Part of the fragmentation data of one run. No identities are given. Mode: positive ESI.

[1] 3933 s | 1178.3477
	[163.0590 53]
	[223.0633 61]
	[224.0632 30]
	[237.0778 1000]
	[238.0781 343]
	[239.0745 303]
	[240.0754 61]
	[311.0970 42]

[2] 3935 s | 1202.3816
	[324.9641 46]
	[355.1411 158]
	[369.3849 44]
	[415.1592 55]
	[429.0963 61]
	[430.1196 129]
	[503.2687 90]
	[504.2629 36]
	[577.2592 39]
	[686.5563 51]
	[756.4363 48]
	[837.8990 48]
	[838.6598 34]
	[863.7941 37]
	[869.7744 36]
	[903.4069 34]
	[904.5588 98]
	[910.1501 40]
	[913.7220 31]
	[947.4658 33]
	[983.6393 37]
	[985.1859 55]
	[1005.9396 42]
	[1122.3094 48]
	[1125.5183 154]
	[1126.2863 1000]
	[1140.6185 64]
	[1142.2946 35]
	[1154.3524 39]
	[1185.4908 68]
	[1186.2629 44]

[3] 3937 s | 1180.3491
	[121.0990 50]
	[150.9931 47]
	[163.0582 63]
	[175.8470 41]
	[183.1248 37]
	[208.2234 41]
	[223.0616 97]
	[237.0781 1000]
	[238.0785 460]
	[239.0748 518]
	[240.0748 146]
	[241.0751 50]
	[313.0959 65]
	[345.1359 51]
	[377.3030 41]
	[384.1486 45]
	[419.7257 45]
	[433.7940 37]
	[529.5611 41]
	[610.8542 44]
	[617.0390 42]
	[659.6384 50]
	[1044.3175 50]
	[1155.5188 54]

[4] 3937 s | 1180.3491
	[1129.8094 33]
	[1131.2921 1000]

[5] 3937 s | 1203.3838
	[281.2277 126]
	[282.1196 64]
	[297.2136 186]
	[355.2722 50]
	[356.2329 72]
	[415.8527 81]
	[429.1785 168]
	[430.3227 111]
	[431.0410 79]
	[432.1990 102]
	[685.4314 94]
	[723.7920 143]
	[728.2869 50]
	[890.7661 119]
	[979.7943 144]
	[1021.6047 65]
	[1073.1980 155]
	[1121.3792 71]
	[1124.2161 159]
	[1128.4552 1000]
	[1133.4629 216]
	[1142.8628 184]
	[1161.1493 206]
	[1169.2745 56]
	[1175.2419 46]
	[1187.0552 209]
	[1187.7169 158]

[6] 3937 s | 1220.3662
	[261.2838 31]
	[281.0721 53]
	[341.1255 73]
	[355.2005 49]
	[372.1835 91]
	[372.8759 78]
	[414.2136 65]
	[429.2620 21]
	[430.1134 187]
	[431.1191 96]
	[445.2525 177]
	[459.5212 127]
	[757.3893 23]
	[816.4703 37]
	[912.3672 89]
	[936.9301 63]
	[940.5465 140]
	[1007.7623 73]
	[1039.4510 143]
	[1057.8051 85]
	[1143.5050 35]
	[1163.0082 58]
	[1185.6222 69]
	[1202.7061 32]
	[1220.3550 1000]

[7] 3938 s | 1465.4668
	[852.9877 542]
	[900.6736 1000]
	[1190.1138 536]
	[1259.7585 343]
	[1375.6787 849]
	[1378.4668 478]
	[1405.9342 492]
	[1430.1799 212]
	[1448.4847 470]

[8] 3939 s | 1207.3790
	[281.0752 247]
	[312.0822 186]
	[357.2820 231]
	[359.1859 173]
	[372.2789 257]
	[446.1431 157]
	[465.0053 245]
	[475.2953 262]
	[533.2107 203]
	[547.3579 270]
	[640.1318 169]
	[710.6367 356]
	[838.8209 214]
	[845.8097 275]
	[880.6453 347]
	[895.1511 186]
	[924.0159 174]
	[953.4176 187]
	[999.0698 290]
	[999.7800 288]
	[1020.4004 223]
	[1036.9839 302]
	[1060.8776 174]
	[1070.5566 298]
	[1074.9281 238]
	[1105.2488 313]
	[1112.4952 275]
	[1129.8066 559]
	[1130.4691 398]
	[1145.1586 253]
	[1146.5031 386]
	[1149.1132 488]
	[1158.1654 183]
	[1162.9844 376]
	[1189.1271 1000]
	[1190.3361 253]

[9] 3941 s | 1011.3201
	[109.9994 35]
	[185.7738 45]
	[191.0578 36]
	[207.1192 38]
	[227.8124 40]
	[237.0778 1000]
	[238.0779 196]
	[239.0752 163]
	[261.0745 40]
	[263.7625 38]
	[319.0066 48]
	[362.8850 40]
	[416.8230 48]
	[561.8278 40]
	[570.1126 47]
	[600.1766 40]
	[707.4382 48]

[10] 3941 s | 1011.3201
	[206.9763 38]
	[237.0431 1000]
	[238.0807 278]
	[239.1099 185]
	[281.1415 41]
	[311.1525 114]
	[312.1303 61]
	[313.2048 41]
	[342.0978 33]
	[355.1649 72]
	[357.1105 49]
	[373.0628 62]
	[385.1591 39]
	[387.1226 40]
	[429.2083 78]
	[430.2129 60]
	[445.0152 44]
	[446.0757 50]
	[447.2929 51]
	[459.2087 49]
	[503.1683 34]
	[533.2384 32]
	[595.3124 50]
	[608.3893 34]
	[683.2545 51]
	[924.0321 38]
	[950.0309 57]
	[952.7383 50]
	[967.2305 36]
	[976.4298 51]
	[980.4476 32]
	[994.0352 170]
	[994.8811 120]

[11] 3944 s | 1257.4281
	[323.0337 120]
	[330.2310 175]
	[457.1445 288]
	[502.1093 204]
	[561.5245 129]
	[629.5633 138]
	[631.5448 375]
	[645.6344 212]
	[647.6473 116]
	[675.6490 166]
	[689.6381 148]
	[768.6506 221]
	[773.4320 222]
	[780.8772 194]
	[798.4854 160]
	[800.8796 289]
	[819.7540 170]
	[837.8142 207]
	[838.9104 156]
	[901.8040 127]
	[922.8097 121]
	[949.3158 244]
	[998.1306 114]
	[1003.4960 155]
	[1008.4417 105]
	[1082.1504 184]
	[1125.9908 113]
	[1157.3236 214]
	[1163.6632 253]
	[1195.2522 170]
	[1196.2218 146]
	[1214.7828 298]
	[1222.4186 234]
	[1223.5824 183]
	[1240.3413 1000]
	[1241.5612 224]

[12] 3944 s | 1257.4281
	[340.9493 145]
	[597.4056 308]
	[610.6233 117]
	[626.4052 151]
	[700.7418 106]
	[797.5598 146]
	[822.6221 208]
	[823.9872 148]
	[835.6575 234]
	[837.6251 244]
	[895.9122 127]
	[920.2288 191]
	[955.9001 204]
	[969.7574 184]
	[972.0984 313]
	[972.8290 268]
	[999.5974 241]
	[1001.5150 309]
	[1008.0571 489]
	[1033.7610 115]
	[1043.3137 241]
	[1047.8191 112]
	[1077.1879 168]
	[1081.9594 117]
	[1150.9155 254]
	[1159.6567 177]
	[1160.7512 171]
	[1169.3634 479]
	[1194.0327 292]
	[1195.4940 327]
	[1197.3279 161]
	[1198.0771 200]
	[1213.2404 330]
	[1239.1658 1000]
	[1239.8749 349]
	[1240.8618 127]

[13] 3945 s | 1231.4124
	[366.2064 365]
	[492.4571 348]
	[555.6241 327]
	[579.3985 344]
	[609.1911 398]
	[625.2056 556]
	[690.4825 492]
	[758.1652 572]
	[797.7483 764]
	[837.9443 505]
	[838.8319 828]
	[847.1793 417]
	[889.4418 373]
	[896.7278 332]
	[918.5631 818]
	[944.8192 517]
	[979.6526 434]
	[980.6132 552]
	[982.8162 750]
	[1012.1261 343]
	[1013.4727 881]
	[1037.8380 488]
	[1074.1815 355]
	[1089.0117 335]
	[1098.5322 538]
	[1100.0817 315]
	[1126.2617 361]
	[1148.2344 340]
	[1173.0038 550]
	[1186.8268 508]
	[1195.5829 402]
	[1196.2239 447]
	[1196.8241 342]
	[1200.1615 446]
	[1214.5894 1000]
	[1215.4036 762]

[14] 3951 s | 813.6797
	[183.9717 1000]
	[467.4124 123]
	[468.4288 116]
	[628.5756 82]
	[753.6199 101]
	[754.6802 48]
	[795.7966 292]
	[796.7816 48]

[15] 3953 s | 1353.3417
	[281.0493 232]
	[282.0342 51]
	[295.0459 46]
	[296.9058 64]
	[325.0011 278]
	[325.9878 54]
	[328.0275 69]
	[340.9434 560]
	[341.9441 163]
	[355.0321 1000]
	[356.0687 382]
	[371.1396 427]
	[372.0875 234]
	[415.0199 107]
	[429.1235 476]
	[430.0560 308]
	[445.1031 694]
	[446.1289 144]
	[503.1693 144]
	[504.2411 193]
	[519.1735 118]
	[520.1426 54]
	[703.5715 31]
	[839.9021 50]
	[964.6129 65]
	[995.1417 44]
	[1052.2926 33]
	[1154.8033 55]
	[1186.4161 34]
	[1243.5630 32]
	[1263.5822 43]
	[1292.3154 43]
	[1293.3181 44]
	[1294.1733 74]
	[1310.6304 44]
	[1335.2128 64]

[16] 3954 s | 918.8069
	[573.5770 43]
	[575.6140 695]
	[576.5836 39]
	[577.6721 77]
	[578.6685 56]
	[579.5922 91]
	[588.6429 34]
	[589.6214 76]
	[590.5948 114]
	[591.5899 802]
	[593.6374 176]
	[601.6276 178]
	[603.6174 240]
	[604.5870 39]
	[615.5955 64]
	[616.6340 115]
	[617.5743 732]
	[618.6500 140]
	[619.6428 425]
	[637.4987 129]
	[697.4935 43]
	[756.6382 204]
	[782.6459 44]
	[833.6967 79]
	[836.6853 46]
	[837.9032 87]
	[855.2373 36]
	[855.8956 176]
	[858.8766 45]
	[859.7753 53]
	[860.7756 49]
	[873.6406 1000]
	[874.3811 35]
	[882.9937 53]
	[900.8314 332]
	[901.6992 62]

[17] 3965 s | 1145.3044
	[223.0624 89]
	[237.0780 1000]
	[238.0782 238]
	[239.0746 132]
	[311.0963 45]

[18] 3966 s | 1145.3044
	[236.9913 1000]
	[238.0553 364]
	[239.1039 209]
	[266.9092 78]
	[267.9939 94]
	[281.0877 164]
	[282.0187 99]
	[311.1307 351]
	[312.1064 106]
	[313.1604 123]
	[341.0670 245]
	[342.0773 94]
	[343.0794 123]
	[355.0330 557]
	[356.1302 228]
	[357.1671 132]
	[371.0903 140]
	[372.1685 95]
	[385.0587 123]
	[429.1827 261]
	[430.1115 135]
	[431.1294 102]
	[445.1832 133]
	[447.1955 76]
	[459.2293 160]
	[460.1312 86]
	[503.0982 86]
	[533.2388 175]
	[608.2960 75]
	[609.2788 117]
	[683.2269 139]
	[756.1949 92]
	[757.1809 116]
	[831.3378 135]
	[1113.2832 94]
	[1114.3678 127]

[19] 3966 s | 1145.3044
	[237.0196 1000]
	[238.0864 300]
	[266.9980 106]
	[268.0568 43]
	[281.1055 90]
	[282.0711 46]
	[311.1582 302]
	[312.1776 157]
	[325.9664 42]
	[340.9875 184]
	[342.0426 49]
	[355.0868 315]
	[356.0672 138]
	[371.1460 130]
	[372.0814 75]
	[385.1787 137]
	[386.1626 79]
	[429.0530 332]
	[430.2105 160]
	[445.2194 85]
	[446.1922 87]
	[459.1940 109]
	[503.1286 146]
	[504.2193 98]
	[519.2584 49]
	[533.2334 66]
	[534.2437 92]
	[607.3510 77]
	[608.3031 105]
	[681.2775 103]
	[682.2762 93]
	[755.1010 57]
	[756.2545 79]
	[830.3655 146]
	[1112.3986 67]
	[1113.4244 98]

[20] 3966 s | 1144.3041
	[237.0428 1000]
	[250.9970 33]
	[267.0230 70]
	[281.0194 188]
	[311.0890 477]
	[325.0500 76]
	[341.0215 206]
	[355.0653 390]
	[371.1365 236]
	[385.1022 153]
	[415.2090 35]
	[429.1644 411]
	[445.2022 128]
	[459.2427 152]
	[503.1775 118]
	[519.2255 47]
	[533.1908 128]
	[607.2496 193]
	[681.2526 141]
	[755.3588 118]
	[829.2725 156]
	[1111.4583 71]
	[1112.4657 102]

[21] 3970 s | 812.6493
	[184.0797 324]
	[197.0285 158]
	[203.0645 34]
	[211.0375 42]
	[390.3400 53]
	[467.4776 39]
	[535.2587 69]
	[554.5781 35]
	[605.6200 39]
	[626.7214 60]
	[627.5930 907]
	[628.5187 47]
	[629.5858 81]
	[645.5844 44]
	[663.6321 31]
	[671.7878 101]
	[685.6462 35]
	[713.5399 68]
	[714.7423 43]
	[725.6531 60]
	[752.8729 204]
	[753.6145 545]
	[754.6503 65]
	[776.5243 43]
	[777.7262 111]
	[780.7859 61]
	[793.9225 41]
	[794.7283 139]
	[795.6671 1000]
	[796.5887 39]

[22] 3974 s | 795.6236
	[197.0187 1000]
	[237.0630 86]
	[283.2073 47]
	[325.3030 47]
	[353.3073 55]
	[407.4493 68]
	[421.3858 59]
	[475.5296 61]
	[489.4926 46]
	[509.4163 67]
	[535.4785 61]
	[543.5745 122]
	[563.4944 63]
	[575.5198 48]
	[577.5089 92]
	[585.6359 110]
	[597.5316 55]
	[599.7349 243]
	[603.4633 92]
	[611.5791 175]
	[617.5723 68]
	[643.5360 54]
	[645.5426 95]
	[657.5741 45]
	[659.6096 50]
	[671.6449 80]
	[699.6133 112]
	[713.5789 204]
	[725.5881 55]
	[739.6561 91]
	[753.6597 71]
	[763.6367 509]
	[764.6315 153]
	[765.6669 68]
	[767.7202 61]
	[777.6261 499]

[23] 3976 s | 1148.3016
	[223.0626 75]
	[237.0780 1000]
	[238.0788 339]
	[239.0745 338]
	[240.0754 52]

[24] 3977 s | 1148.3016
	[237.0704 1000]
	[238.1425 479]
	[239.0867 692]
	[269.0197 205]
	[281.1483 325]
	[282.1200 204]
	[283.1256 123]
	[311.0974 425]
	[312.1994 450]
	[313.2263 334]
	[314.1830 125]
	[341.1302 198]
	[343.1696 126]
	[355.1578 208]
	[357.1439 514]
	[373.1369 253]
	[385.1646 142]
	[386.2040 182]
	[429.1192 154]
	[430.2007 281]
	[431.1496 311]
	[432.2416 128]
	[433.1573 146]
	[447.2495 151]
	[461.2510 313]
	[505.1357 135]
	[521.2920 129]
	[608.2950 196]
	[609.2844 228]
	[683.3384 180]
	[684.3788 327]
	[685.3944 142]
	[756.9320 126]
	[832.9420 275]
	[1113.3661 239]
	[1116.3721 207]

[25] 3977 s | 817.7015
	[184.0106 1000]
	[184.9730 200]
	[186.0944 44]
	[798.7798 114]
	[799.7358 184]

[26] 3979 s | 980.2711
	[147.0646 47]
	[149.0442 775]
	[167.0544 176]
	[221.0832 836]
	[225.0417 567]
	[239.0937 382]
	[266.9974 57]
	[281.0498 760]
	[285.0083 369]
	[295.1026 55]
	[299.0605 1000]
	[326.9640 53]
	[341.0164 621]
	[344.9746 234]
	[355.0683 936]
	[359.0270 854]
	[400.9832 126]
	[415.0348 387]
	[418.9932 83]
	[429.0871 223]
	[475.0027 60]

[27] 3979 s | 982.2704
	[149.0441 1000]
	[150.0433 84]
	[151.0401 84]
	[167.0547 256]
	[221.0830 864]
	[222.0833 147]
	[223.0796 102]
	[225.0415 625]
	[226.0420 108]
	[227.0351 89]
	[239.0932 360]
	[240.0909 89]
	[281.0497 699]
	[282.0484 248]
	[283.0472 263]
	[285.0078 290]
	[286.0078 82]
	[299.0603 872]
	[300.0598 244]
	[301.0578 329]
	[341.0161 530]
	[342.0142 229]
	[343.0127 174]
	[344.9742 116]
	[346.9719 87]
	[355.0679 735]
	[356.0674 275]
	[357.0653 318]
	[359.0267 767]
	[360.0274 294]
	[361.0247 270]
	[415.0341 259]
	[416.0325 109]
	[417.0330 188]
	[429.0869 125]
	[431.0830 111]

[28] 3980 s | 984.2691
	[149.0442 1000]
	[150.0429 124]
	[151.0410 258]
	[167.0547 285]
	[221.0830 573]
	[222.0826 229]
	[223.0797 258]
	[225.0418 540]
	[226.0414 177]
	[227.0374 198]
	[239.0938 248]
	[281.0501 378]
	[282.0496 240]
	[283.0471 274]
	[284.0498 71]
	[285.0084 311]
	[286.0087 147]
	[287.0044 203]
	[299.0605 498]
	[300.0605 271]
	[301.0577 366]
	[302.0571 89]
	[341.0147 181]
	[342.0176 124]
	[343.0141 257]
	[344.9754 112]
	[345.9760 102]
	[346.9726 201]
	[355.0685 92]
	[356.0676 109]
	[357.0653 129]
	[359.0270 269]
	[360.0271 222]
	[361.0238 384]
	[401.9760 82]
	[417.0331 150]

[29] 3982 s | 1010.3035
	[221.0663 81]
	[248.9986 248]
	[266.8976 127]
	[280.9154 187]
	[299.0259 85]
	[341.1036 731]
	[355.1849 247]
	[356.0951 183]
	[429.0618 259]
	[430.3295 259]
	[473.1862 138]
	[476.1796 172]
	[495.2351 153]
	[505.1157 278]
	[578.5210 175]
	[625.5858 126]
	[644.9255 115]
	[708.6198 200]
	[712.6379 247]
	[764.5316 252]
	[805.5021 236]
	[837.8236 178]
	[880.1284 146]
	[882.2311 100]
	[908.0402 270]
	[933.6172 159]
	[950.0183 106]
	[950.7437 286]
	[953.0688 142]
	[964.8971 327]
	[965.5616 293]
	[973.8102 171]
	[978.1266 284]
	[980.7458 260]
	[992.0801 280]
	[993.0970 1000]

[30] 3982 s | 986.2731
	[149.0443 1000]
	[150.0431 212]
	[151.0408 462]
	[167.0548 235]
	[221.0834 713]
	[222.0837 357]
	[223.0799 494]
	[225.0420 510]
	[226.0421 255]
	[227.0379 381]
	[239.0940 338]
	[241.0909 267]
	[281.0502 408]
	[282.0508 329]
	[283.0476 485]
	[284.0482 203]
	[287.0053 227]
	[299.0608 524]
	[300.0612 468]
	[301.0582 672]
	[302.0576 268]
	[342.0158 220]
	[343.0149 449]
	[344.0142 252]
	[345.0136 188]
	[355.0684 370]
	[356.0697 310]
	[357.0666 607]
	[358.0663 391]
	[359.0587 333]
	[360.0288 383]
	[361.0251 759]
	[362.0247 401]
	[363.0229 330]
	[417.0334 320]
	[419.0327 214]

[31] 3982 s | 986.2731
	[250.9595 79]
	[266.9736 115]
	[268.9619 101]
	[281.0414 572]
	[282.0184 432]
	[283.0124 782]
	[284.0196 393]
	[284.9773 297]
	[326.9855 82]
	[341.0831 169]
	[341.9968 186]
	[343.0688 426]
	[343.9857 227]
	[344.9973 189]
	[355.0545 178]
	[356.0730 265]
	[357.0244 494]
	[358.0132 282]
	[359.0475 252]
	[360.0034 79]
	[417.0477 85]
	[429.1321 261]
	[430.0949 440]
	[431.0779 1000]
	[432.0884 757]
	[433.0912 754]
	[434.0794 249]
	[435.0721 124]
	[503.1237 132]
	[504.1859 216]
	[505.1304 620]
	[506.0978 603]
	[507.0997 801]
	[508.1165 334]
	[509.0895 202]
	[969.2404 306]

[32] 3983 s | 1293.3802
	[326.0052 226]
	[326.9172 192]
	[340.9554 390]
	[342.1016 206]
	[355.1812 559]
	[356.1137 600]
	[357.1216 447]
	[371.0661 554]
	[372.0981 132]
	[373.1256 226]
	[429.1441 1000]
	[430.1243 190]
	[430.9393 140]
	[445.0706 312]
	[446.1919 237]
	[447.1746 425]
	[674.7859 209]
	[728.4940 188]
	[790.2124 133]
	[863.4248 224]
	[906.6190 153]
	[936.7415 194]
	[995.5510 147]
	[1038.9080 327]
	[1041.6526 485]
	[1101.7412 314]
	[1111.8838 126]
	[1131.5142 220]
	[1206.2421 187]
	[1214.2424 219]
	[1217.3921 384]
	[1220.4402 245]
	[1234.2317 329]
	[1276.0251 377]
	[1276.9943 552]
	[1277.8105 237]

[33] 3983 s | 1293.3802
	[281.1628 105]
	[325.0500 289]
	[328.0390 136]
	[342.0330 341]
	[355.2816 1000]
	[356.0839 74]
	[358.0558 96]
	[371.1200 426]
	[372.3295 135]
	[415.1198 76]
	[429.2146 583]
	[430.2297 505]
	[444.9963 492]
	[446.1129 57]
	[460.1754 172]
	[519.3336 233]
	[520.5217 110]
	[572.6367 150]
	[633.4872 299]
	[642.9423 46]
	[757.7622 164]
	[816.3615 110]
	[837.9922 120]
	[870.9984 58]
	[911.5585 120]
	[918.6669 38]
	[1193.2032 108]
	[1205.4663 49]
	[1216.6727 200]
	[1231.4620 257]
	[1234.0969 124]
	[1243.3015 146]
	[1244.4315 172]
	[1263.5728 146]
	[1275.2577 279]
	[1275.8787 101]

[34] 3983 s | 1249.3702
	[163.0601 64]
	[169.8627 34]
	[220.9848 38]
	[223.0612 74]
	[237.0781 1000]
	[238.0794 194]
	[239.0747 135]
	[354.7272 46]
	[419.7442 43]
	[465.4066 39]
	[624.4199 37]
	[752.0029 36]
	[755.0868 39]
	[929.7952 41]
	[1047.1707 40]
	[1052.3230 41]
	[1177.0769 44]

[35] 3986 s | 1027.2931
	[266.9774 292]
	[298.1896 113]
	[342.1017 207]
	[343.1284 122]
	[356.1384 258]
	[357.0378 407]
	[371.1391 310]
	[415.9739 207]
	[431.9598 118]
	[448.0399 382]
	[521.2881 316]
	[577.3779 189]
	[603.5217 183]
	[624.5410 205]
	[675.6594 308]
	[726.6674 123]
	[746.4497 268]
	[756.3047 157]
	[779.2435 209]
	[837.6101 281]
	[839.0548 120]
	[845.5796 216]
	[857.4038 307]
	[864.8846 223]
	[868.7346 140]
	[869.9454 350]
	[881.5554 195]
	[910.8368 281]
	[941.9078 304]
	[954.1676 166]
	[963.8910 212]
	[978.1791 904]
	[992.2220 351]
	[997.7888 469]
	[1009.0345 1000]
	[1009.8077 884]

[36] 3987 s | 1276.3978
	[355.1553 108]
	[372.0867 113]
	[504.2175 72]
	[614.3227 35]
	[1012.6617 75]
	[1114.8489 63]
	[1159.8969 60]
	[1200.4307 1000]
	[1259.8516 354]

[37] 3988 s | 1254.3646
	[982.5291 30]
	[1204.2339 114]
	[1205.3386 1000]

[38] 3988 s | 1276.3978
	[299.2357 37]
	[355.1957 152]
	[371.2932 51]
	[429.3542 94]
	[503.2433 64]
	[515.5287 77]
	[574.6255 46]
	[697.8300 33]
	[728.5973 63]
	[755.1360 128]
	[779.5919 42]
	[819.6023 48]
	[865.0244 32]
	[884.9449 32]
	[941.9445 63]
	[977.3201 127]
	[1064.2146 60]
	[1089.0458 32]
	[1127.4125 59]
	[1188.3862 34]
	[1198.7214 70]
	[1199.3938 1000]
	[1203.0931 71]
	[1217.5046 79]
	[1219.6437 81]
	[1223.3661 45]
	[1232.3888 109]
	[1241.2714 42]
	[1242.3210 70]
	[1244.7371 39]
	[1258.2246 153]

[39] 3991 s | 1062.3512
	[282.1221 58]
	[283.1379 74]
	[380.4416 135]
	[461.4194 77]
	[555.3661 99]
	[571.4186 152]
	[574.1717 83]
	[577.7701 66]
	[626.7061 60]
	[627.7560 176]
	[628.4700 167]
	[639.1080 103]
	[659.8214 106]
	[683.6083 87]
	[742.7906 62]
	[747.6597 301]
	[788.9153 88]
	[800.9677 56]
	[837.8824 115]
	[840.8519 229]
	[852.7205 87]
	[855.7522 64]
	[889.9039 83]
	[916.9519 77]
	[970.9346 78]
	[978.0524 77]
	[981.1167 165]
	[987.9127 141]
	[1002.1018 122]
	[1004.0161 200]
	[1025.8826 131]
	[1029.0686 104]
	[1033.0054 116]
	[1044.1414 375]
	[1045.1663 1000]
	[1054.0427 148]

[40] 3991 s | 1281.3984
	[281.0853 105]
	[343.0180 97]
	[381.4576 85]
	[429.1247 120]
	[444.1916 164]
	[464.2054 83]
	[475.3076 99]
	[521.3047 85]
	[715.6636 98]
	[759.8674 305]
	[787.5062 84]
	[838.8700 127]
	[863.5471 92]
	[867.9683 95]
	[981.4348 257]
	[996.7468 81]
	[1036.0200 88]
	[1036.7832 197]
	[1069.8368 172]
	[1079.1781 134]
	[1113.3280 112]
	[1114.0188 97]
	[1119.0297 87]
	[1121.2448 77]
	[1161.2571 77]
	[1165.8251 80]
	[1177.0756 178]
	[1179.4249 236]
	[1193.6437 224]
	[1202.0726 84]
	[1203.4982 210]
	[1204.5371 1000]
	[1232.5389 110]
	[1263.2921 431]
	[1264.3281 204]
	[1265.3115 121]

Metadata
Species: Mus musculus
MS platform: LTQ Orbitrap Velos Pro
Study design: Lipidomics of mouse lung after infection with wild-type or mutant H7N9 influenza virus, compared with mock inoculation. Lungs were collected at 1, 2, 4 and 7 days after infection with about 5 biological replicates per group.
Run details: material: lung; method: lipidomics LC-MS/MS positive mode, LTQ Orbitrap Velos Pro; time: 2 days
Title: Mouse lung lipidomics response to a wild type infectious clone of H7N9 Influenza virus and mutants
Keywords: omics, lipidomics, H7N9
